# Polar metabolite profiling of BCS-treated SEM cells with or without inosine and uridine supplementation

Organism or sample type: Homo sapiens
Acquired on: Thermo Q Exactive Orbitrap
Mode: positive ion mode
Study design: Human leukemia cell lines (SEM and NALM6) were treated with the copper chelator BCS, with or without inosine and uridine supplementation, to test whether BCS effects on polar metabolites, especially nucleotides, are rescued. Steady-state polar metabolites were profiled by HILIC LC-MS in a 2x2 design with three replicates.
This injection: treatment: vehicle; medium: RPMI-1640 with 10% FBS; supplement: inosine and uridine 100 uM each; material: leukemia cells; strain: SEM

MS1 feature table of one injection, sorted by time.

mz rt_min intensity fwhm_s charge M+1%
208.081 7.27 1.9e5 31 - -
345.042 7.27 1.4e5 25 - -
164.067 7.27 1.0e5 12 - -
375.198 7.29 2.1e5 23 - -
195.061 7.29 1.4e5 35 - -
314.084 7.29 1.4e5 21 - -
213.160 7.29 1.1e5 12 - -
144.138 7.29 1.0e5 5 - -
234.077 7.31 2.8e5 35 - -
329.005 7.31 2.2e5 113 - -
403.085 7.31 1.8e5 52 - -
174.088 7.31 1.0e5 15 - -
101.071 7.33 9.7e5 6 - -
260.076 7.33 9.0e5 5 - -
221.113 7.33 8.9e5 5 - -
262.092 7.33 8.1e5 5 - -
220.081 7.33 7.8e5 36 - -
239.149 7.33 7.7e5 163 - -
213.087 7.33 7.6e5 6 - -
191.102 7.33 7.5e5 5 - -
263.086 7.33 7.3e5 5 - -
214.071 7.33 7.3e5 5 - -
112.087 7.33 6.9e5 7 - -
354.336 7.33 6.7e5 5 - -
173.092 7.33 6.7e5 7 - -
412.389 7.33 6.5e5 5 - -
192.086 7.33 6.4e5 10 - -
239.066 7.33 6.2e5 5 - -
235.092 7.33 6.1e5 5 - -
229.082 7.33 6.0e5 12 - -
284.097 7.33 5.8e5 5 - -
187.071 7.33 5.0e5 6 - -
277.102 7.33 5.0e5 12 - -
70.065 7.33 4.9e5 5 - -
186.076 7.33 4.8e5 5 - -
245.076 7.33 4.7e5 5 - -
242.065 7.33 4.5e5 3 - -
258.060 7.33 4.4e5 29 - -
189.087 7.33 4.4e5 5 - -
171.076 7.33 4.3e5 5 - -
437.092 7.33 4.2e5 5 - -
230.066 7.33 4.1e5 7 - -
162.076 7.33 3.9e5 6 - -
291.081 7.33 3.9e5 6 - -
206.066 7.33 3.7e5 42 - -
172.060 7.33 3.6e5 75 - -
180.087 7.33 3.6e5 53 - -
168.069 7.33 3.5e5 7 - -
234.061 7.33 3.5e5 9 - -
304.065 7.33 3.4e5 3 - -
216.087 7.33 3.3e5 17 - -
129.102 7.33 3.2e5 17 - -
336.072 7.33 3.2e5 6 - -
141.066 7.33 3.1e5 6 - -
300.201 7.33 2.8e5 8 - -
174.076 7.33 2.7e5 9 - -
344.227 7.33 2.5e5 7 - -
188.092 7.33 2.4e5 79 - -
245.113 7.33 2.4e5 24 - -
362.107 7.33 2.4e5 7 - -
216.050 7.33 2.4e5 8 - -
168.065 7.33 2.3e5 20 - -
144.065 7.33 2.3e5 75 - -
196.060 7.33 2.3e5 31 - -
291.051 7.33 2.3e5 16 - -
256.175 7.33 2.2e5 16 - -
392.118 7.33 2.2e5 36 - -
187.108 7.33 2.1e5 21 - -
202.180 7.33 2.0e5 50 - -
276.090 7.33 2.0e5 16 - -
364.123 7.33 1.9e5 14 - -
283.175 7.33 1.9e5 14 - -
152.047 7.33 1.7e5 32 - -
332.146 7.33 1.7e5 10 - -
100.039 7.33 1.7e5 12 - -
173.021 7.33 1.7e5 9 - -
330.103 7.33 1.7e5 46 - -
264.071 7.33 1.6e5 6 - -
302.243 7.33 1.5e5 14 - -
273.058 7.35 2.5e5 20 - -
86.096 7.35 2.4e5 9 - -
303.068 7.35 1.6e5 43 - -
123.040 7.35 1.6e5 30 - -
395.995 7.35 9.6e4 13 - -
123.055 7.35 9.3e4 19 - -
315.069 7.35 9.1e4 9 - -
125.000 7.36 8.1e5 6 - -
98.984 7.36 3.3e5 8 - -
748.616 7.38 8.5e4 12 - -
368.316 7.40 8.5e4 8 - -
172.133 7.42 2.1e5 86 - -
98.984 7.44 4.0e5 5 - -
676.062 7.44 1.8e5 12 - -
295.211 7.44 1.6e5 71 - -
401.136 7.44 1.6e5 9 - -
768.550 7.44 1.3e5 7 - -
274.091 7.46 3.1e5 24 - -
90.091 7.46 3.1e5 36 - -
297.134 7.46 1.6e5 74 - -
343.043 7.46 1.4e5 14 - -
175.073 7.48 2.7e5 13 - -
420.319 7.48 1.6e5 71 - -
149.060 7.48 1.3e5 28 - -
242.174 7.48 1.2e5 7 - -
86.096 7.50 5.6e5 9 - -
310.112 7.50 4.2e5 29 - -
176.092 7.50 1.8e5 22 - -
430.127 7.52 4.2e5 14 - -
136.112 7.52 3.3e5 108 - -
194.118 7.52 2.8e5 107 - -
281.139 7.52 1.9e5 107 - -
189.196 7.52 1.9e5 33 - -
123.092 7.52 1.7e5 94 - -
296.065 7.52 1.4e5 12 - -
98.984 7.54 6.8e5 8 - -
258.136 7.54 5.7e5 8 - -
257.994 7.54 4.9e5 5 - -
290.134 7.54 4.1e5 22 - -
499.216 7.54 4.0e5 9 - -
294.109 7.54 3.6e5 13 - -
343.153 7.54 2.0e5 14 - -
128.143 7.54 1.7e5 23 - -
124.039 7.54 1.5e5 12 - -
402.132 7.56 7.1e5 16 - -
394.134 7.56 4.7e5 17 - -
270.148 7.56 3.4e5 29 - -
119.086 7.56 2.9e5 124 - -
456.134 7.56 2.7e5 21 - -
380.118 7.56 2.6e5 32 - -
265.066 7.56 2.4e5 15 - -
292.102 7.56 2.2e5 29 - -
444.332 7.56 2.0e5 11 - -
515.212 7.56 1.3e5 7 - -
258.132 7.58 6.6e5 21 - -
258.140 7.58 5.2e5 11 - -
441.131 7.58 3.2e5 15 - -
405.100 7.58 2.6e5 29 - -
457.138 7.58 2.1e5 11 - -
688.112 7.58 1.9e5 13 - -
291.068 7.59 8.0e5 35 - -
71.073 7.59 5.5e5 18 - -
265.111 7.59 4.9e5 73 - -
131.162 7.59 3.0e5 25 - -
283.109 7.59 2.7e5 20 - -
189.985 7.59 2.3e5 13 - -
343.005 7.59 2.3e5 10 - -
306.263 7.59 2.2e5 157 - -
446.159 7.59 2.1e5 5 - -
284.106 7.61 9.0e5 20 - -
405.208 7.61 3.9e5 22 - -
550.062 7.61 3.5e5 10 - -
166.062 7.61 3.0e5 20 - -
262.103 7.61 2.7e5 9 - -
317.047 7.61 2.6e5 21 - -
233.046 7.61 2.6e5 22 - -
216.050 7.61 2.4e5 14 - -
198.185 7.61 2.4e5 30 - -
176.055 7.61 2.2e5 14 - -
219.057 7.61 2.2e5 23 - -
209.153 7.61 2.1e5 107 - -
95.060 7.61 2.0e5 16 - -
151.096 7.61 1.9e5 88 - -
198.149 7.61 1.9e5 111 - -
150.027 7.61 1.8e5 95 - -
120.100 7.61 1.8e5 10 - -
221.066 7.61 1.8e5 17 - -
294.101 7.61 1.8e5 7 - -
442.128 7.63 9.6e5 20 - -
202.035 7.63 9.1e5 20 - -
203.056 7.63 6.8e5 18 - -
552.059 7.63 5.7e5 14 - -
415.084 7.63 5.2e5 16 - -
458.122 7.63 5.1e5 10 - -
361.087 7.63 5.1e5 17 - -
142.050 7.63 3.7e5 21 - -
431.147 7.63 2.6e5 11 - -
397.044 7.63 2.5e5 17 - -
332.095 7.63 2.5e5 25 - -
248.040 7.63 2.4e5 9 - -
718.057 7.63 2.4e5 15 - -
162.040 7.63 2.4e5 22 - -
339.047 7.63 2.4e5 7 - -
206.066 7.63 2.3e5 6 - -
680.478 7.63 2.1e5 7 - -
71.072 7.63 2.0e5 22 - -
297.134 7.63 2.0e5 16 - -
169.049 7.63 1.9e5 13 - -
213.039 7.63 1.7e5 10 - -
450.047 7.65 7.7e5 14 - -
236.076 7.65 7.4e5 15 - -
143.034 7.65 6.3e5 15 - -
721.053 7.65 5.7e5 13 - -
333.569 7.65 5.1e5 6 - -
173.044 7.65 4.9e5 14 - -
133.074 7.65 4.3e5 18 - -
139.050 7.65 4.3e5 18 - -
337.093 7.65 4.0e5 23 - -
181.037 7.65 3.9e5 18 - -
444.134 7.65 3.8e5 15 - -
553.059 7.65 3.6e5 9 - -
